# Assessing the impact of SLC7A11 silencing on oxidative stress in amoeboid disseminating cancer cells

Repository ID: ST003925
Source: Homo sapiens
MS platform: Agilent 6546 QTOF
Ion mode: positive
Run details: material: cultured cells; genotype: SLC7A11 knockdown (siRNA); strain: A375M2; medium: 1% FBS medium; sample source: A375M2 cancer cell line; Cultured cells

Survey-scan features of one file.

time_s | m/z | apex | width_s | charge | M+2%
400 | 150.054 | 6.9e3 | 6 | - | -
401 | 396.259 | 1.3e4 | 6 | 1 | -
401 | 266.110 | 6.5e3 | 9 | - | -
401 | 271.125 | 6.2e3 | 8 | - | -
402 | 102.127 | 7.4e3 | 5 | - | -
403 | 255.107 | 1.3e4 | 10 | 1 | -
403 | 253.078 | 1.3e4 | 9 | - | -
403 | 226.067 | 5.7e3 | 10 | - | -
403 | 157.096 | 5.6e3 | 11 | - | -
404 | 231.097 | 1.3e4 | 8 | - | -
404 | 106.064 | 6.2e3 | 5 | - | -
404 | 721.914 | 5.5e3 | 11 | - | -
404 | 123.067 | 5.2e3 | 5 | - | -
405 | 156.076 | 1.5e4 | 11 | - | -
405 | 138.065 | 1.2e4 | 5 | - | -
406 | 269.109 | 1.1e4 | 12 | 1 | -
406 | 610.811 | 6.6e3 | 11 | - | -
406 | 229.154 | 6.3e3 | 8 | - | -
407 | 212.052 | 8.2e3 | 6 | - | -
407 | 134.099 | 8.0e3 | 14 | - | -
408 | 424.100 | 9.1e3 | 8 | - | -
408 | 283.128 | 6.9e3 | 16 | - | -
409 | 109.063 | 2.0e4 | 17 | - | -
409 | 102.091 | 8.6e3 | 6 | - | -
409 | 116.088 | 7.3e3 | 11 | - | -
409 | 162.065 | 6.7e3 | 14 | - | -
409 | 241.117 | 6.6e3 | 6 | - | -
410 | 241.153 | 1.8e4 | 13 | - | -
411 | 268.103 | 1.6e4 | 9 | - | -
411 | 282.138 | 6.8e3 | 9 | - | -
411 | 144.065 | 6.3e3 | 59 | - | -
412 | 457.188 | 6.1e3 | 11 | - | -
412 | 435.207 | 5.9e3 | 12 | - | -
413 | 711.949 | 6.3e3 | 6 | - | -
413 | 579.948 | 5.4e3 | 8 | - | -
414 | 535.985 | 2.2e4 | 5 | 1 | -
414 | 360.023 | 1.4e4 | 5 | - | -
414 | 453.169 | 1.2e4 | 5 | - | -
414 | 366.040 | 1.1e4 | 6 | - | -
414 | 304.065 | 1.1e4 | 5 | - | -
414 | 211.116 | 1.0e4 | 16 | - | -
414 | 542.000 | 9.0e3 | 6 | - | -
414 | 194.044 | 8.5e3 | 5 | - | -
414 | 557.966 | 8.3e3 | 6 | - | -
414 | 258.059 | 8.3e3 | 4 | - | -
414 | 733.928 | 6.7e3 | 5 | - | -
414 | 276.070 | 6.5e3 | 4 | - | -
414 | 520.011 | 6.0e3 | 6 | - | -
414 | 370.103 | 5.6e3 | 11 | - | -
415 | 348.121 | 1.7e4 | 16 | 1 | -
415 | 367.993 | 1.4e4 | 19 | - | -
415 | 148.060 | 9.3e3 | 5 | - | -
415 | 366.038 | 8.4e3 | 7 | - | -
415 | 102.054 | 6.9e3 | 7 | - | -
416 | 107.048 | 1.7e4 | 5 | - | -
416 | 105.044 | 1.5e4 | 5 | - | -
416 | 103.054 | 1.4e4 | 5 | - | -
416 | 305.096 | 1.4e4 | 5 | - | -
416 | 118.064 | 1.3e4 | 5 | - | -
416 | 137.059 | 9.8e3 | 6 | - | -
416 | 170.048 | 5.5e3 | 9 | - | -
416 | 519.006 | 5.3e3 | 6 | - | -
417 | 204.062 | 1.8e4 | 5 | - | -
417 | 395.990 | 1.6e4 | 5 | - | -
417 | 216.053 | 1.2e4 | 15 | - | -
417 | 154.083 | 9.9e3 | 14 | - | -
417 | 226.044 | 6.1e3 | 5 | - | -
417 | 499.086 | 5.5e3 | 8 | - | -
417 | 417.972 | 5.4e3 | 5 | - | -
418 | 176.065 | 1.0e4 | 19 | - | -
418 | 330.034 | 8.1e3 | 15 | 1 | -
418 | 301.142 | 7.5e3 | 8 | - | -
418 | 200.076 | 5.7e3 | 13 | - | -
418 | 352.015 | 5.4e3 | 17 | - | -
418 | 383.958 | 5.3e3 | 17 | - | -
418 | 332.943 | 5.3e3 | 16 | - | -
419 | 215.102 | 7.1e3 | 17 | - | -
419 | 237.084 | 6.1e3 | 7 | - | -
420 | 110.059 | 2.1e4 | 6 | - | -
420 | 310.076 | 1.5e4 | 9 | - | -
420 | 277.078 | 1.3e4 | 7 | - | -
420 | 343.233 | 1.1e4 | 4 | - | -
420 | 127.058 | 9.7e3 | 8 | - | -
420 | 254.112 | 7.6e3 | 9 | - | -
420 | 276.094 | 7.6e3 | 5 | - | -
420 | 199.070 | 6.9e3 | 16 | - | -
420 | 683.978 | 6.3e3 | 7 | - | -
420 | 470.055 | 5.2e3 | 6 | - | -
421 | 453.316 | 2.2e4 | 12 | 1 | -
421 | 316.087 | 1.8e4 | 7 | - | -
421 | 508.015 | 1.1e4 | 8 | - | -
421 | 661.996 | 8.8e3 | 7 | - | -
421 | 213.086 | 6.8e3 | 13 | - | -
421 | 229.117 | 6.2e3 | 24 | - | -
421 | 705.955 | 5.9e3 | 7 | - | -
421 | 683.968 | 5.4e3 | 8 | - | -
421 | 492.049 | 5.4e3 | 5 | - | -
421 | 281.073 | 5.4e3 | 13 | - | -
421 | 529.996 | 5.2e3 | 11 | - | -
422 | 239.101 | 1.8e4 | 19 | 1 | -
422 | 339.201 | 8.6e3 | 12 | - | -
422 | 389.974 | 5.3e3 | 21 | - | -
423 | 182.056 | 1.2e4 | 9 | - | -
424 | 316.112 | 9.0e3 | 9 | - | -
424 | 508.000 | 8.2e3 | 47 | - | -
424 | 152.056 | 6.1e3 | 11 | - | -
424 | 355.233 | 5.4e3 | 3 | - | -
425 | 109.004 | 1.9e4 | 9 | - | -
425 | 119.035 | 5.5e3 | 7 | - | -
426 | 110.071 | 2.5e4 | 6 | - | -
426 | 465.316 | 2.3e4 | 6 | 1 | -
426 | 193.096 | 2.2e4 | 25 | - | -
426 | 155.081 | 1.5e4 | 20 | - | -
426 | 303.105 | 1.4e4 | 6 | - | -
426 | 298.096 | 1.0e4 | 5 | - | -
426 | 162.065 | 7.8e3 | 5 | - | -
426 | 250.092 | 7.7e3 | 10 | - | -
426 | 194.117 | 5.7e3 | 7 | - | -
427 | 249.133 | 9.6e3 | 8 | - | -
428 | 377.124 | 5.4e3 | 8 | - | -
429 | 183.112 | 1.9e4 | 19 | - | -
429 | 311.152 | 1.3e4 | 7 | 1 | -
429 | 289.076 | 1.2e4 | 22 | - | -
429 | 481.002 | 7.0e3 | 22 | - | -
430 | 459.022 | 2.2e4 | 17 | 1 | -
430 | 157.096 | 8.5e3 | 16 | - | -
430 | 634.985 | 7.4e3 | 21 | - | -
430 | 922.016 | 6.2e3 | 4 | - | -
431 | 396.895 | 1.2e4 | 62 | - | -
431 | 656.964 | 6.0e3 | 10 | - | -
431 | 270.059 | 5.3e3 | 8 | - | -
433 | 374.915 | 1.2e4 | 53 | - | -
433 | 256.164 | 5.7e3 | 11 | - | -
434 | 169.133 | 1.6e4 | 19 | - | -
434 | 455.027 | 1.4e4 | 18 | 1 | -
434 | 317.070 | 1.3e4 | 8 | - | -
434 | 242.132 | 1.0e4 | 8 | - | -
434 | 311.054 | 1.0e4 | 8 | - | -
434 | 122.059 | 6.0e3 | 10 | - | -
434 | 198.961 | 5.9e3 | 112 | - | -
434 | 168.064 | 5.4e3 | 21 | - | -
435 | 210.094 | 2.4e4 | 8 | - | -
435 | 142.085 | 2.2e4 | 19 | 1 | -
435 | 662.979 | 9.9e3 | 7 | 1 | -
435 | 227.136 | 6.8e3 | 13 | - | -
435 | 239.033 | 5.4e3 | 18 | - | -
436 | 153.101 | 1.5e4 | 19 | - | -
436 | 328.196 | 9.8e3 | 17 | - | -
436 | 477.007 | 8.1e3 | 19 | - | -
436 | 199.070 | 6.3e3 | 10 | - | -
436 | 401.213 | 5.9e3 | 5 | - | -
436 | 125.070 | 5.7e3 | 19 | - | -
437 | 295.125 | 2.1e4 | 8 | - | -
437 | 273.143 | 1.1e4 | 9 | - | -
437 | 318.964 | 7.0e3 | 17 | - | -
438 | 186.075 | 9.8e3 | 8 | - | -
439 | 454.179 | 7.5e3 | 8 | 1 | -
440 | 245.122 | 9.1e3 | 7 | - | -
441 | 448.983 | 6.2e3 | 9 | - | -
442 | 127.060 | 1.4e4 | 18 | - | -
443 | 109.004 | 2.5e4 | 9 | - | -
443 | 159.064 | 7.9e3 | 6 | - | -
443 | 197.988 | 7.9e3 | 8 | - | -
444 | 126.062 | 1.5e4 | 26 | - | -
444 | 460.983 | 1.3e4 | 7 | 1 | -
444 | 262.164 | 9.9e3 | 13 | - | -
444 | 291.037 | 8.9e3 | 10 | - | -
444 | 285.020 | 8.1e3 | 8 | - | -
445 | 311.053 | 1.6e4 | 7 | - | -
445 | 279.072 | 1.4e4 | 19 | - | -
445 | 242.131 | 1.2e4 | 7 | - | -
445 | 524.962 | 6.9e3 | 7 | - | -
445 | 684.958 | 6.4e3 | 7 | - | -
445 | 493.026 | 5.8e3 | 9 | - | -
445 | 630.989 | 5.8e3 | 19 | - | -
445 | 583.152 | 5.4e3 | 4 | - | -
445 | 482.964 | 5.4e3 | 16 | - | -
446 | 317.070 | 1.6e4 | 6 | - | -
446 | 143.081 | 1.5e4 | 7 | - | -
446 | 330.128 | 1.2e4 | 12 | - | -
446 | 662.979 | 1.1e4 | 7 | - | -
446 | 508.998 | 9.7e3 | 8 | 1 | -
446 | 186.057 | 7.8e3 | 8 | - | -
446 | 296.121 | 7.7e3 | 8 | - | -
446 | 471.039 | 7.6e3 | 7 | - | -
446 | 376.146 | 7.0e3 | 7 | - | -
446 | 493.034 | 6.1e3 | 9 | - | -
446 | 108.044 | 5.9e3 | 21 | - | -
446 | 473.027 | 5.2e3 | 5 | - | -
447 | 352.109 | 5.8e3 | 11 | - | -
447 | 322.137 | 5.8e3 | 6 | - | -
447 | 256.113 | 5.4e3 | 8 | - | -
448 | 194.102 | 5.3e3 | 12 | - | -
449 | 491.121 | 2.5e4 | 9 | 1 | 19
449 | 273.029 | 1.4e4 | 18 | - | -
450 | 253.114 | 2.2e4 | 7 | 1 | -
451 | 448.983 | 1.2e4 | 9 | - | -
452 | 206.047 | 9.0e3 | 7 | - | -
452 | 153.995 | 6.2e3 | 9 | - | -
452 | 469.140 | 5.5e3 | 9 | - | -
453 | 160.075 | 1.9e4 | 7 | - | -
453 | 154.085 | 6.9e3 | 9 | - | -
453 | 624.948 | 5.2e3 | 12 | - | -
454 | 122.096 | 2.1e4 | 6 | - | -
454 | 200.139 | 7.9e3 | 6 | - | -
454 | 183.112 | 7.6e3 | 23 | - | -
454 | 243.133 | 6.6e3 | 8 | - | -
455 | 199.107 | 1.2e4 | 6 | - | -
455 | 225.122 | 5.9e3 | 10 | - | -
456 | 227.138 | 1.8e4 | 5 | 1 | -
456 | 126.936 | 1.1e4 | 35 | - | -
456 | 109.942 | 8.8e3 | 42 | - | -
456 | 286.175 | 6.7e3 | 10 | - | -
456 | 247.127 | 6.4e3 | 5 | - | -
456 | 118.086 | 5.3e3 | 16 | - | -
457 | 169.096 | 1.2e4 | 14 | - | -
457 | 140.949 | 1.2e4 | 32 | - | -
458 | 239.966 | 1.2e4 | 38 | - | -
458 | 258.880 | 6.9e3 | 23 | - | -
459 | 604.790 | 8.9e3 | 67 | - | -
459 | 397.206 | 8.7e3 | 10 | 1 | -
459 | 136.930 | 7.5e3 | 29 | - | -
459 | 127.072 | 5.9e3 | 33 | - | -
459 | 228.922 | 5.2e3 | 35 | - | -
460 | 146.972 | 7.3e3 | 8 | - | -
460 | 240.170 | 5.9e3 | 6 | - | -
461 | 298.869 | 1.4e4 | 154 | - | -
461 | 259.061 | 1.0e4 | 20 | - | -
461 | 304.885 | 8.1e3 | 21 | - | -
462 | 117.930 | 1.4e4 | 24 | - | -
462 | 218.053 | 1.0e4 | 6 | - | -
462 | 572.860 | 5.2e3 | 39 | - | -
463 | 118.946 | 7.2e3 | 43 | - | -
464 | 497.165 | 6.9e3 | 5 | - | -
465 | 477.008 | 1.2e4 | 12 | - | -
465 | 230.889 | 7.6e3 | 63 | - | -
465 | 282.892 | 7.3e3 | 46 | - | -
465 | 652.969 | 6.5e3 | 11 | - | -
465 | 214.126 | 5.5e3 | 13 | - | -
466 | 196.916 | 1.2e4 | 80 | - | -
466 | 302.891 | 8.1e3 | 35 | - | -
466 | 325.069 | 6.8e3 | 12 | - | -
466 | 186.075 | 6.7e3 | 10 | - | -
466 | 325.185 | 6.6e3 | 13 | - | -
466 | 198.073 | 6.5e3 | 8 | - | -
467 | 405.196 | 6.6e3 | 7 | - | -
469 | 279.064 | 7.1e3 | 9 | - | -
469 | 417.942 | 6.0e3 | 12 | - | -
469 | 122.059 | 5.2e3 | 12 | - | -
470 | 169.133 | 2.6e4 | 11 | 1 | -
470 | 167.081 | 2.3e4 | 12 | 1 | -
470 | 188.067 | 1.8e4 | 10 | - | -
470 | 503.208 | 1.4e4 | 10 | 1 | -
470 | 210.049 | 1.4e4 | 13 | - | -
470 | 401.976 | 1.3e4 | 12 | - | -
470 | 439.050 | 6.0e3 | 12 | - | -
470 | 234.060 | 5.6e3 | 11 | - | -
471 | 455.027 | 2.4e4 | 12 | 1 | -
471 | 165.030 | 1.1e4 | 11 | - | -
471 | 279.072 | 9.6e3 | 8 | - | -
471 | 101.038 | 9.4e3 | 11 | - | -
471 | 630.990 | 9.1e3 | 12 | 1 | -
471 | 153.101 | 8.0e3 | 13 | - | -
471 | 364.018 | 7.9e3 | 11 | - | -
471 | 117.057 | 7.7e3 | 12 | - | -
471 | 577.940 | 7.6e3 | 11 | - | -
471 | 369.110 | 7.1e3 | 9 | - | -
471 | 104.049 | 7.0e3 | 12 | - | -
471 | 492.973 | 6.6e3 | 10 | - | -
471 | 423.958 | 6.3e3 | 9 | - | -
471 | 444.142 | 6.1e3 | 6 | - | -
471 | 555.957 | 6.1e3 | 11 | - | -
471 | 243.169 | 5.4e3 | 6 | - | -
472 | 168.064 | 5.8e3 | 13 | - | -
472 | 266.111 | 5.5e3 | 14 | - | -
473 | 494.176 | 6.9e3 | 5 | - | -
473 | 465.162 | 6.2e3 | 10 | - | -
474 | 468.279 | 1.8e4 | 5 | 1 | -
474 | 200.090 | 9.8e3 | 10 | - | -
474 | 449.222 | 8.6e3 | 10 | - | -
474 | 632.788 | 5.7e3 | 35 | - | -
475 | 578.362 | 2.1e4 | 7 | 1 | -
475 | 245.185 | 7.2e3 | 7 | - | -
476 | 108.052 | 2.5e4 | 12 | - | -
476 | 104.064 | 1.0e4 | 13 | - | -
476 | 261.089 | 7.1e3 | 11 | - | -
477 | 423.142 | 1.4e4 | 5 | - | -
477 | 100.075 | 9.4e3 | 17 | - | -
477 | 160.096 | 7.6e3 | 10 | - | -
477 | 277.094 | 5.4e3 | 13 | - | -
478 | 456.008 | 2.3e4 | 8 | 1 | -
478 | 631.969 | 1.7e4 | 7 | - | -
478 | 483.190 | 1.7e4 | 5 | 1 | -
478 | 609.989 | 1.6e4 | 8 | 1 | -
478 | 128.001 | 1.5e4 | 9 | - | -
478 | 471.973 | 1.4e4 | 8 | - | -
478 | 653.135 | 1.4e4 | 7 | 1 | -
478 | 418.049 | 1.3e4 | 8 | 1 | -
478 | 440.040 | 1.0e4 | 8 | - | -
478 | 653.952 | 1.0e4 | 7 | - | -
478 | 647.937 | 1.0e4 | 8 | - | -
478 | 374.914 | 1.0e4 | 21 | - | -
478 | 116.033 | 9.1e3 | 6 | - | -
478 | 675.115 | 9.0e3 | 6 | - | -
478 | 245.106 | 8.2e3 | 9 | - | -
478 | 477.989 | 7.7e3 | 7 | - | -
478 | 420.039 | 7.4e3 | 7 | - | -
478 | 148.075 | 7.3e3 | 12 | - | -
478 | 418.062 | 6.9e3 | 7 | - | -
478 | 256.153 | 6.7e3 | 10 | - | -
478 | 156.101 | 5.9e3 | 9 | - | -
478 | 462.023 | 5.6e3 | 7 | - | -
478 | 691.082 | 5.5e3 | 6 | - | -
478 | 113.059 | 5.2e3 | 9 | - | -
479 | 150.022 | 5.2e3 | 8 | - | -
480 | 174.148 | 1.8e4 | 8 | - | -
480 | 343.985 | 6.8e3 | 11 | - | -
480 | 136.075 | 5.8e3 | 11 | - | -
481 | 357.974 | 9.0e3 | 12 | - | -
481 | 521.332 | 8.2e3 | 5 | - | -
481 | 341.910 | 5.6e3 | 7 | - | -
482 | 211.143 | 2.5e4 | 5 | - | -
482 | 485.356 | 2.4e4 | 12 | 1 | -
482 | 465.126 | 1.0e4 | 6 | - | -
482 | 844.987 | 9.3e3 | 6 | - | -
482 | 231.083 | 7.2e3 | 4 | - | -
483 | 690.193 | 2.1e4 | 4 | - | -
483 | 823.010 | 1.7e4 | 4 | 1 | -
483 | 477.100 | 1.6e4 | 4 | - | -
483 | 224.088 | 1.5e4 | 10 | - | -
483 | 653.062 | 1.4e4 | 4 | - | -
483 | 669.026 | 1.3e4 | 4 | - | -
483 | 807.041 | 7.4e3 | 8 | - | -
483 | 649.055 | 5.3e3 | 11 | - | -
483 | 320.119 | 5.3e3 | 8 | - | -
484 | 213.535 | 1.2e4 | 9 | - | -
484 | 1101.151 | 9.6e3 | 9 | - | -
485 | 1043.229 | 1.1e4 | 17 | - | -
486 | 160.022 | 2.3e4 | 17 | - | -
486 | 1335.340 | 1.6e4 | 17 | - | -
486 | 1319.370 | 1.2e4 | 17 | - | -
486 | 433.485 | 1.1e4 | 17 | - | -
486 | 129.065 | 1.0e4 | 17 | - | -
486 | 1513.456 | 9.8e3 | 4 | 2 | -
486 | 259.037 | 9.4e3 | 11 | - | -
486 | 1300.393 | 7.6e3 | 5 | - | -
486 | 269.056 | 7.4e3 | 8 | - | -
486 | 1525.440 | 6.1e3 | 13 | - | -
486 | 433.840 | 5.8e3 | 6 | - | -
486 | 1337.341 | 5.8e3 | 16 | - | -
486 | 114.008 | 5.5e3 | 5 | - | -
486 | 433.799 | 5.4e3 | 15 | - | -
486 | 1308.379 | 5.4e3 | 11 | 1 | -
487 | 129.073 | 9.4e3 | 16 | - | -
487 | 436.181 | 7.9e3 | 5 | - | -
487 | 1065.206 | 6.7e3 | 17 | - | -
487 | 1316.864 | 5.2e3 | 14 | 2 | -
487 | 433.035 | 5.2e3 | 17 | - | -
488 | 1063.207 | 2.1e4 | 19 | - | -
488 | 302.194 | 1.2e4 | 12 | - | -
488 | 561.194 | 1.1e4 | 7 | 1 | -
488 | 1085.188 | 1.0e4 | 9 | - | -
488 | 909.226 | 9.0e3 | 10 | - | -
488 | 102.091 | 8.8e3 | 11 | - | -
488 | 1255.138 | 8.4e3 | 10 | - | -
488 | 1101.164 | 6.8e3 | 7 | - | -
489 | 465.315 | 2.6e4 | 6 | 1 | -
489 | 633.059 | 1.2e4 | 20 | - | -
489 | 144.064 | 1.2e4 | 5 | - | -
489 | 471.203 | 1.1e4 | 6 | - | -
489 | 410.097 | 9.8e3 | 18 | - | -
489 | 601.330 | 7.9e3 | 6 | - | -
489 | 490.157 | 7.1e3 | 7 | - | -
489 | 295.073 | 7.0e3 | 15 | - | -
489 | 354.164 | 6.6e3 | 6 | - | -
489 | 1117.120 | 6.1e3 | 8 | - | -
489 | 342.041 | 6.1e3 | 19 | - | -
489 | 1188.785 | 5.5e3 | 15 | - | -
490 | 537.183 | 1.7e4 | 6 | 1 | -
490 | 199.070 | 1.2e4 | 16 | - | -
490 | 433.544 | 5.8e3 | 8 | - | -
490 | 1497.322 | 5.6e3 | 17 | 1 | -
490 | 433.054 | 5.4e3 | 7 | - | -
491 | 1042.231 | 2.1e4 | 17 | - | -
491 | 128.033 | 1.7e4 | 16 | - | -
491 | 239.083 | 1.7e4 | 17 | - | -
491 | 153.065 | 9.8e3 | 17 | - | -
491 | 108.044 | 9.4e3 | 18 | - | -
491 | 156.010 | 8.0e3 | 17 | - | -
491 | 126.061 | 7.2e3 | 18 | - | -
491 | 145.060 | 7.0e3 | 16 | - | -
491 | 1065.191 | 6.8e3 | 17 | - | -
491 | 247.073 | 6.5e3 | 17 | - | -
491 | 213.068 | 5.9e3 | 17 | - | -
491 | 433.717 | 5.8e3 | 14 | 3 | -
491 | 1309.877 | 5.6e3 | 14 | - | -
492 | 1514.958 | 1.8e4 | 5 | 1 | -
492 | 433.409 | 1.8e4 | 17 | 1 | -
492 | 160.042 | 1.8e4 | 18 | - | -
492 | 376.115 | 1.8e4 | 17 | - | -
